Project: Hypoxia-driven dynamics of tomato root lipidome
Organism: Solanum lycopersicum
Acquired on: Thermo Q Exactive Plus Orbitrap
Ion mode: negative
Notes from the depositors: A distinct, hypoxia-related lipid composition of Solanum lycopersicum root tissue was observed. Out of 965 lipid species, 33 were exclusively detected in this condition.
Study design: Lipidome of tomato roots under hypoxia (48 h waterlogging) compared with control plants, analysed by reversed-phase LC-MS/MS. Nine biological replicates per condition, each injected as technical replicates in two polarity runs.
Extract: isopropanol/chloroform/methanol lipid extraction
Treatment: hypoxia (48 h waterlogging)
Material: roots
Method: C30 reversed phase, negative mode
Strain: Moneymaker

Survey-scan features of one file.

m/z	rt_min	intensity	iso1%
347.0597	32.55	5.6e4	-
527.4666	32.58	8.8e4	-
112.9804	32.66	2.8e5	-
100.9321	32.69	5.9e5	-
113.0229	32.69	3.6e5	-
353.2123	32.69	2.6e5	-
112.9803	32.71	2.8e5	-
112.9446	32.74	2.7e5	-
187.0604	32.77	5.3e4	-
407.1687	32.80	2.3e5	-
158.8920	32.82	8.5e4	-
112.9976	32.90	8.2e4	-
438.2092	32.93	2.5e5	-
439.8212	32.96	6.8e4	-
112.9719	32.96	6.1e4	-
113.0241	33.04	2.3e5	-
195.0849	33.04	5.7e4	-
119.0337	33.04	5.4e4	-
112.9803	33.07	3.0e5	-
112.9456	33.07	2.9e5	-
207.8362	33.07	1.9e5	-
115.0022	33.09	5.9e4	-
152.9948	33.15	6.2e4	-
112.9977	33.17	8.7e4	-
239.1286	33.20	8.3e4	-
368.9615	33.23	7.3e4	-
158.8920	33.28	8.1e4	-
112.9802	33.34	3.0e5	-
113.0239	33.39	2.5e5	-
138.0184	33.47	4.3e5	-
113.0228	33.47	3.4e5	-
158.8920	33.55	7.4e4	-
527.8735	33.58	2.6e5	-
459.8863	33.58	1.8e5	-
211.8457	33.58	5.6e4	-
528.8744	33.66	1.1e5	-
208.0610	33.66	5.8e4	-
112.9807	33.69	3.1e5	-
209.8332	33.72	7.0e4	-
158.8920	33.80	8.1e4	-
205.8391	33.88	2.0e5	-
483.2114	33.88	1.4e5	-
112.9976	33.88	8.8e4	-
105.0179	33.99	5.4e4	-
112.9449	34.01	2.9e5	-
656.3385	34.04	6.0e4	-
141.0545	34.04	5.1e4	-
158.8920	34.15	9.3e4	-
112.9801	34.18	3.0e5	-
183.0654	34.18	6.9e4	-
112.9977	34.20	7.0e4	-
112.9926	34.26	5.3e4	-
460.8869	34.31	9.4e4	-
113.0227	34.36	3.6e5	-
208.1418	34.42	5.7e4	-
211.8457	34.45	5.4e4	-
113.0594	34.47	5.6e4	-
158.8920	34.50	9.6e4	-
113.0230	34.53	3.4e5	-
194.0815	34.64	3.7e5	-
658.3359	34.64	5.5e4	-
112.9976	34.66	8.2e4	-
473.1824	34.72	1.2e5	-
112.9805	34.74	3.1e5	-
112.9442	34.77	2.1e5	-
138.0184	34.80	4.1e5	-
323.0473	34.80	5.8e4	-
155.0703	34.82	6.7e4	-
112.9455	34.85	2.9e5	-
112.9803	34.91	3.2e5	-
112.9895	34.91	1.4e5	-
213.9102	34.96	7.0e4	-
113.0235	34.99	3.4e5	-
158.8920	35.01	1.0e5	-
112.9974	35.01	9.5e4	-
207.1385	35.07	3.2e5	-
112.9448	35.07	3.1e5	-
113.0223	35.10	2.9e5	-
114.9884	35.12	2.2e5	-
158.9900	35.12	6.4e4	-
190.9997	35.12	6.1e4	-
100.9447	35.15	6.8e4	-
112.9974	35.18	8.5e4	-
112.9802	35.20	3.3e5	-
112.9457	35.23	2.9e5	-
112.9883	35.31	3.1e5	-
113.0222	35.31	2.4e5	-
147.0652	35.31	5.6e4	-
112.9809	35.34	3.0e5	-
215.8680	35.39	5.2e4	-
112.9442	35.50	2.2e5	-
113.0231	35.61	3.8e5	-
112.9975	35.69	8.2e4	-
113.0228	35.80	3.7e5	-
137.0344	35.80	6.2e4	-
112.9803	35.91	3.0e5	-
112.9970	35.91	7.0e4	-
145.0495	35.93	3.8e5	-
112.9448	35.93	2.9e5	-
158.8919	35.93	8.6e4	-
112.9803	35.96	3.2e5	-
158.8920	36.07	9.2e4	-
145.0859	36.12	1.8e5	-
294.9503	36.18	1.3e5	-
113.0226	36.29	3.4e5	-
145.0495	36.34	3.9e5	-
112.9449	36.34	3.0e5	-
113.0241	36.34	1.6e5	-
158.8920	36.34	9.6e4	-
112.9718	36.37	6.4e4	-
112.9977	36.42	8.9e4	-
413.8964	36.50	2.6e5	-
113.0229	36.53	3.3e5	-
212.8452	36.53	5.5e4	-
225.8970	36.58	6.0e4	-
138.0184	36.64	4.1e5	-
384.9353	36.69	4.6e5	-
112.9801	36.72	3.0e5	-
112.9907	36.72	9.6e4	-
112.9457	36.80	2.9e5	-
113.0223	36.83	2.7e5	-
158.8921	36.83	1.0e5	-
180.0658	36.83	5.9e4	-
113.0230	36.96	3.6e5	-
112.9973	36.96	9.3e4	-
497.2522	36.96	7.0e4	-
158.8921	37.04	9.8e4	-
484.2148	37.07	5.4e4	-
112.9895	37.12	1.3e5	-
499.4354	37.20	6.2e4	-
112.9449	37.26	2.8e5	-
158.8920	37.37	1.1e5	-
113.0241	37.42	2.5e5	-
112.9802	37.45	3.4e5	-
103.0386	37.48	2.7e5	-
112.9976	37.48	7.8e4	-
138.0184	37.50	3.8e5	-
112.9874	37.50	2.9e5	-
211.8457	37.56	5.4e4	-
100.9322	37.58	5.8e5	-
113.0229	37.58	3.9e5	-
414.8970	37.61	8.0e4	-
138.0184	37.66	4.1e5	9
158.8920	37.66	9.1e4	-
155.0339	37.69	6.3e4	-
113.0240	37.77	2.5e5	-
112.9803	37.80	3.4e5	-
500.2014	37.80	6.6e4	-
112.9443	37.91	2.4e5	-
475.1794	37.91	5.8e4	-
112.9907	37.96	8.2e4	-
453.2259	37.96	7.4e4	38
113.0238	37.99	2.7e5	-
553.2049	37.99	9.1e4	-
100.9322	38.02	5.5e5	-
158.8921	38.04	1.0e5	-
197.0812	38.07	5.6e4	-
112.9441	38.10	1.7e5	-
113.0229	38.12	4.0e5	-
215.1284	38.12	5.7e4	-
112.9975	38.21	8.6e4	-
112.9457	38.23	2.9e5	-
345.9091	38.23	1.3e5	-
158.8920	38.23	1.1e5	-
219.8913	38.23	5.1e4	-
112.9807	38.26	2.9e5	-
117.9350	38.34	3.7e5	-
112.9806	38.34	3.1e5	-
187.9410	38.34	1.6e5	-
112.9910	38.34	7.8e4	-
293.0492	38.34	5.8e4	-
597.1887	38.37	4.2e5	40
113.0232	38.37	3.7e5	-
249.9780	38.37	3.3e5	-
203.9403	38.37	1.4e5	-
178.8874	38.37	6.4e4	-
233.9303	38.39	5.8e5	-
234.9291	38.39	5.6e5	-
230.9313	38.39	5.0e5	-
238.9319	38.39	4.0e5	-
204.9398	38.39	3.6e5	-
232.9296	38.39	3.1e5	-
235.9308	38.39	2.8e5	-
114.9884	38.39	2.7e5	-
202.9390	38.39	2.2e5	-
201.9401	38.39	2.2e5	-
452.9229	38.39	2.1e5	-
127.0363	38.39	1.6e5	-
206.9419	38.39	1.5e5	-
520.9101	38.39	1.3e5	-
200.9394	38.39	1.3e5	-
583.1365	38.39	1.1e5	-
303.9134	38.39	1.0e5	-
112.9977	38.39	9.9e4	-
102.9553	38.39	8.3e4	-
157.0106	38.39	6.7e4	-
306.9192	38.39	5.5e4	-
114.9327	38.42	5.2e5	-
195.9914	38.42	2.8e5	-
264.9345	38.42	2.8e5	-
198.9411	38.42	2.3e5	-
332.9220	38.42	2.3e5	-
328.9037	38.42	1.7e5	-
196.9463	38.42	1.5e5	-
262.9117	38.42	1.3e5	-
130.9564	38.42	1.0e5	-
329.9017	38.42	1.0e5	-
157.8999	38.45	3.5e5	-
125.9275	38.45	3.4e5	-
261.9141	38.45	3.1e5	-
260.9162	38.45	2.6e5	-
280.8983	38.45	1.8e5	-
115.9144	38.45	1.2e5	-
160.9898	38.45	1.2e5	-
173.8950	38.45	6.3e4	-
228.9054	38.48	5.2e5	-
312.8362	38.48	4.8e5	23
101.9227	38.48	2.5e5	-
176.9124	38.48	1.9e5	-
161.9175	38.48	1.8e5	-
328.8101	38.48	1.8e5	-
328.8311	38.48	1.8e5	-
158.8920	38.48	1.4e5	-
226.9623	38.48	1.1e5	-
144.9586	38.48	8.6e4	-
159.9818	38.48	7.8e4	-
158.9229	38.48	7.1e4	-
102.9364	38.48	6.9e4	-
295.0063	38.48	6.7e4	-
100.9355	38.48	5.6e4	-
256.9062	38.50	6.0e5	-
333.8558	38.50	6.0e5	-
242.9056	38.50	5.5e5	-
130.9277	38.50	5.4e5	-
184.8889	38.50	4.1e5	-
187.8880	38.50	3.9e5	-
188.8869	38.50	3.6e5	-
228.8534	38.50	3.6e5	-
235.0847	38.50	3.4e5	11
260.8989	38.50	3.3e5	-
156.8937	38.50	2.8e5	-
118.9350	38.50	2.8e5	8
275.8956	38.50	2.6e5	-
189.8882	38.50	2.3e5	-
128.9272	38.50	2.3e5	-
116.9314	38.50	2.2e5	-
115.9236	38.50	2.1e5	-
160.9782	38.50	2.1e5	-
246.8236	38.50	2.1e5	-
115.8782	38.50	1.8e5	-
116.9306	38.50	1.7e5	-
115.9227	38.50	1.6e5	-
116.8854	38.50	1.6e5	-
272.9013	38.50	1.6e5	-
164.8944	38.50	1.6e5	-
244.8229	38.50	1.5e5	-
243.8238	38.50	1.3e5	-
115.9404	38.50	1.3e5	-
351.9069	38.50	1.2e5	-
146.9379	38.50	1.2e5	-
245.8241	38.50	1.1e5	-
150.8883	38.50	1.1e5	-
260.8436	38.50	1.1e5	-
146.8974	38.50	9.8e4	-
299.7763	38.50	9.8e4	-
242.8231	38.50	8.7e4	-
132.9270	38.50	8.4e4	-
159.0388	38.50	8.4e4	-
158.9084	38.50	8.1e4	-
214.9088	38.50	7.8e4	-
229.8536	38.50	7.6e4	-
193.0274	38.50	7.5e4	-
143.8977	38.50	7.5e4	-
196.8846	38.50	7.4e4	-
194.8825	38.50	6.9e4	-
161.8846	38.50	6.2e4	-
175.8878	38.50	5.6e4	-
158.8850	38.50	5.4e4	-
132.8718	38.50	5.3e4	-
409.8448	38.50	5.2e4	-
190.8876	38.53	5.9e5	-
147.9200	38.53	5.5e5	-
335.8560	38.53	3.5e5	-
198.8637	38.53	3.4e5	-
134.9206	38.53	3.4e5	-
236.0826	38.53	3.0e5	10
160.8916	38.53	2.9e5	-
159.8928	38.53	2.7e5	-
192.8897	38.53	2.4e5	-
186.8872	38.53	2.2e5	-
202.8566	38.53	2.1e5	-
115.9149	38.53	1.8e5	-
161.8929	38.53	1.7e5	-
358.8260	38.53	1.4e5	-
144.9161	38.53	1.3e5	-
240.8249	38.53	1.1e5	-
307.9042	38.53	9.6e4	-
158.9674	38.53	9.0e4	-
195.0327	38.53	7.9e4	-
202.9283	38.53	6.8e4	-
132.9718	38.53	6.6e4	-
248.8256	38.53	6.1e4	-
155.8859	38.53	5.5e4	-
293.1760	38.56	6.0e5	24
162.8924	38.56	3.9e5	-
144.0654	38.56	3.6e5	-
115.9596	38.56	2.0e5	-
116.9679	38.56	1.5e5	-
116.0340	38.56	1.4e5	-
229.9369	38.56	8.0e4	-
119.0335	38.56	7.4e4	-
132.9792	38.56	6.9e4	-
201.8488	38.56	6.5e4	-
144.8967	38.56	5.9e4	-
159.8838	38.56	5.9e4	-
242.8541	38.56	5.4e4	-
140.8987	38.56	5.2e4	-
116.9238	38.58	1.8e5	-
193.0377	38.58	1.6e5	-
144.9786	38.58	1.1e5	-
222.0303	38.58	7.9e4	-
132.9169	38.58	6.6e4	-
132.9272	38.58	6.3e4	-
107.9249	38.61	9.1e4	-
300.7842	38.61	8.3e4	-
150.9152	38.61	8.3e4	-
260.9049	38.61	7.6e4	-
191.8829	38.61	6.6e4	-
132.9726	38.61	6.5e4	-
362.8756	38.63	1.7e5	-
116.8862	38.66	1.1e5	-
306.9063	38.66	7.0e4	-
112.9454	38.66	5.8e4	-
158.9095	38.66	5.8e4	-
217.8534	38.69	2.3e5	-
148.9379	38.69	2.1e5	-
144.9281	38.69	1.1e5	-
214.8588	38.69	1.0e5	-
102.9321	38.74	9.8e4	-
103.9298	38.74	7.6e4	-
199.8824	38.77	6.9e4	-
390.8705	38.79	5.8e4	-
363.8760	38.79	5.5e4	-
104.9275	38.79	5.5e4	-
115.8791	38.85	1.7e5	-
218.8525	38.85	5.9e4	-
132.8725	38.85	5.4e4	-
115.9249	38.95	7.9e4	-
158.8921	39.01	7.8e4	-
115.9150	39.03	1.8e5	-
115.9599	39.06	1.4e5	-
144.9800	39.06	9.7e4	-
158.9682	39.06	6.0e4	-
144.9171	39.09	9.0e4	-
116.9689	39.09	8.3e4	-
159.0395	39.09	5.5e4	-
101.9400	39.11	1.5e5	-
144.9282	39.17	1.2e5	-
144.8658	39.17	1.0e5	-
116.8863	39.17	8.4e4	-
132.9272	39.17	6.2e4	-
112.9883	39.19	5.5e4	-
158.9093	39.19	5.2e4	-
130.9277	39.22	4.1e5	-
113.0231	39.24	1.2e5	-
115.9153	39.27	1.5e5	-
115.8796	39.27	1.2e5	-
189.0074	39.32	9.5e4	-
144.9169	39.35	1.0e5	-
146.9220	39.37	5.3e5	-
144.9281	39.45	1.0e5	-
154.9731	39.45	9.6e4	-
144.8672	39.47	7.4e4	-
116.8872	39.47	5.7e4	-
112.9881	39.47	5.2e4	-
144.9295	39.50	1.0e5	-
132.9271	39.50	5.4e4	-
189.9307	39.53	8.9e4	-
158.9676	39.55	6.4e4	-
112.9802	39.55	5.4e4	-
132.9170	39.55	5.2e4	-
130.9277	39.58	4.0e5	-
146.9221	39.72	5.5e5	-
115.9152	39.72	1.5e5	-
158.9677	39.72	5.7e4	-
115.9607	39.79	1.1e5	-
116.9314	39.79	8.0e4	-
132.9274	39.79	5.2e4	-
115.8787	39.84	1.4e5	-
112.9978	39.84	9.5e4	-
112.9451	39.84	5.7e4	-
108.9328	39.87	5.6e4	-
112.9883	39.89	5.2e4	-
147.9201	39.94	3.8e5	-
146.9221	39.96	5.5e5	-
113.0230	39.98	1.1e5	-
100.9245	40.01	4.2e5	-
112.9800	40.01	5.1e4	-
144.9280	40.05	9.9e4	-
115.9608	40.10	1.2e5	-
